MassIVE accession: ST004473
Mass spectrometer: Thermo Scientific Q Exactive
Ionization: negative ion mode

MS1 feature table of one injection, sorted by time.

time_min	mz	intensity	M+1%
2.57	445.281	7.4e5	-
2.57	223.134	7.3e5	-
2.57	439.197	6.0e5	-
2.58	461.239	1.7e6	-
2.58	457.282	1.7e6	-
2.58	445.245	1.7e6	-
2.58	327.182	1.6e6	-
2.58	376.170	1.4e6	-
2.58	441.249	1.4e6	-
2.58	311.114	1.3e6	-
2.58	368.247	1.1e6	-
2.58	119.017	1.1e6	-
2.58	413.197	9.5e5	-
2.58	571.458	8.3e5	-
2.58	515.250	8.1e5	-
2.58	499.219	7.8e5	-
2.58	427.162	7.7e5	-
2.58	447.188	7.5e5	-
2.58	313.093	7.1e5	-
2.58	337.166	1.1e6	-
2.58	126.905	1.0e6	-
2.58	351.145	6.6e5	-
2.59	311.187	1.2e6	-
2.59	425.183	9.6e5	-
2.59	85.029	7.9e5	-
2.59	547.276	7.1e5	-
2.59	285.271	6.7e5	-
2.59	167.054	6.4e5	-
2.59	339.145	1.7e6	-
2.59	417.177	1.5e6	-
2.59	363.265	9.4e5	-
2.59	544.430	8.3e5	-
2.59	416.990	5.5e5	-
2.60	427.197	1.8e6	-
2.60	443.229	1.6e6	-
2.60	389.036	1.5e6	-
2.60	281.140	1.5e6	-
2.60	385.151	1.5e6	-
2.60	471.223	1.5e6	-
2.60	359.136	1.4e6	-
2.60	279.124	1.4e6	-
2.60	489.235	1.3e6	-
2.60	443.193	1.2e6	-
2.60	487.255	1.2e6	-
2.60	229.072	1.2e6	-
2.60	441.213	1.2e6	-
2.60	363.203	1.1e6	-
2.60	415.270	1.1e6	-
2.60	323.151	1.0e6	-
2.60	531.282	1.0e6	-
2.60	357.207	9.6e5	-
2.60	347.135	8.6e5	-
2.60	503.251	8.1e5	-
2.60	447.064	7.8e5	-
2.60	403.161	7.5e5	-
2.60	265.108	7.3e5	-
2.60	215.129	7.1e5	-
2.60	395.172	6.5e5	-
2.60	260.122	6.0e5	-
2.60	545.297	5.5e5	-
2.60	332.180	5.5e5	-
2.60	297.171	1.7e6	-
2.60	369.155	1.7e6	-
2.60	387.239	1.7e6	35
2.60	371.135	1.4e6	-
2.60	333.229	1.3e6	-
2.60	373.224	1.2e6	-
2.60	401.255	1.0e6	-
2.60	487.219	1.0e6	-
2.60	231.992	8.8e5	-
2.60	501.307	8.3e5	-
2.60	383.136	7.0e5	-
2.60	342.273	6.7e5	-
2.60	400.205	6.5e5	-
2.60	404.201	5.9e5	-
2.60	372.212	4.9e5	-
2.61	421.208	1.8e6	-
2.61	475.255	1.5e6	-
2.61	163.076	1.3e6	-
2.61	353.161	1.3e6	-
2.61	295.155	8.3e5	-
2.61	325.166	1.5e6	-
2.61	429.249	1.4e6	-
2.61	311.150	1.4e6	-
2.61	390.186	8.5e5	-
2.61	209.082	6.7e5	-
2.61	256.091	5.4e5	-
2.61	342.164	5.1e5	-
2.62	457.245	1.8e6	30
2.62	383.172	1.6e6	-
2.62	471.260	1.4e6	-
2.62	325.129	1.3e6	-
2.62	403.270	1.1e6	-
2.62	501.235	7.6e5	-
2.62	137.097	6.7e5	-
2.62	130.087	5.3e5	-
2.62	399.166	1.5e6	-
2.62	229.181	1.4e6	-
2.62	331.213	1.0e6	-
2.63	345.228	1.5e6	-
2.63	145.087	1.4e6	-
2.63	445.199	1.2e6	-
2.63	435.224	1.1e6	-
2.63	237.077	7.0e5	-
2.63	199.170	5.8e5	-
2.63	374.046	5.2e5	-
2.63	473.239	1.8e6	-
2.63	281.103	1.4e6	-
2.63	135.045	1.3e6	-
2.63	418.218	1.2e6	-
2.63	123.045	1.1e6	-
2.63	517.302	7.8e5	-
2.63	493.266	5.4e5	-
2.63	145.051	4.9e5	-
2.64	405.213	1.6e6	-
2.64	303.109	1.6e6	-
2.64	447.224	1.5e6	-
2.64	125.061	1.4e6	-
2.64	473.275	1.2e6	-
2.64	153.056	1.1e6	-
2.64	309.135	9.2e5	-
2.64	344.180	7.8e5	-
2.64	223.098	6.6e5	-
2.64	290.133	5.7e5	-
2.64	373.046	1.7e6	-
2.64	201.113	1.5e6	-
2.64	489.270	1.2e6	-
2.64	491.251	1.2e6	-
2.64	264.130	7.5e5	-
2.64	386.192	5.8e5	-
2.65	225.077	1.8e6	-
2.65	233.103	1.8e6	-
2.65	153.092	1.6e6	-
2.65	419.193	1.0e6	-
2.65	478.227	8.3e5	-
2.65	300.154	7.9e5	-
2.65	244.127	7.9e5	-
2.65	209.118	7.9e5	-
2.65	235.098	7.8e5	-
2.65	211.061	6.3e5	-
2.65	237.113	5.3e5	-
2.65	485.204	5.2e5	-
2.65	528.265	5.2e5	-
2.65	363.167	1.4e6	-
2.65	328.258	1.2e6	-
2.65	149.061	8.3e5	-
2.65	113.024	6.6e5	-
2.65	286.138	6.5e5	-
2.65	304.148	5.3e5	-
2.65	117.019	4.4e5	-
2.66	389.054	1.4e6	-
2.66	129.092	1.3e6	-
2.66	195.066	1.1e6	-
2.66	271.626	9.4e5	-
2.66	302.133	1.5e6	-
2.66	185.046	1.5e6	-
2.66	347.208	1.3e6	-
2.66	131.071	7.0e5	-
2.66	181.087	6.9e5	-
2.67	267.124	1.7e6	-
2.67	151.076	1.3e6	-
2.67	477.271	8.3e5	-
2.67	362.191	7.9e5	-
2.67	377.234	4.9e5	-
2.67	226.117	4.7e5	-
2.67	173.118	4.6e5	-
2.67	111.045	1.4e6	-
2.67	374.191	1.3e6	-
2.67	361.224	9.0e5	-
2.67	197.118	8.3e5	-
2.67	345.119	6.9e5	-
2.67	246.107	5.0e5	-
2.67	300.117	4.9e5	-
2.67	149.010	4.7e5	-
2.67	145.014	4.3e5	-
2.67	158.054	4.1e5	-
2.68	491.359	9.0e5	-
2.68	141.092	8.9e5	-
2.68	158.061	8.7e5	-
2.68	173.082	5.6e5	-
2.68	111.082	5.6e5	-
2.68	923.505	4.6e5	-
2.68	143.035	4.2e5	-
2.68	375.203	1.8e6	-
2.68	479.374	1.5e6	31
2.68	183.066	1.5e6	-
2.68	461.250	1.4e6	59
2.68	377.183	1.3e6	-
2.68	241.039	1.3e6	-
2.68	349.151	1.2e6	-
2.68	351.218	1.1e6	-
2.68	417.251	9.4e5	-
2.68	391.162	9.1e5	-
2.68	333.192	9.0e5	-
2.68	389.220	8.2e5	-
2.68	166.040	7.9e5	-
2.68	125.097	7.2e5	-
2.68	305.125	6.9e5	-
2.68	123.082	6.5e5	-
2.68	95.050	6.4e5	-
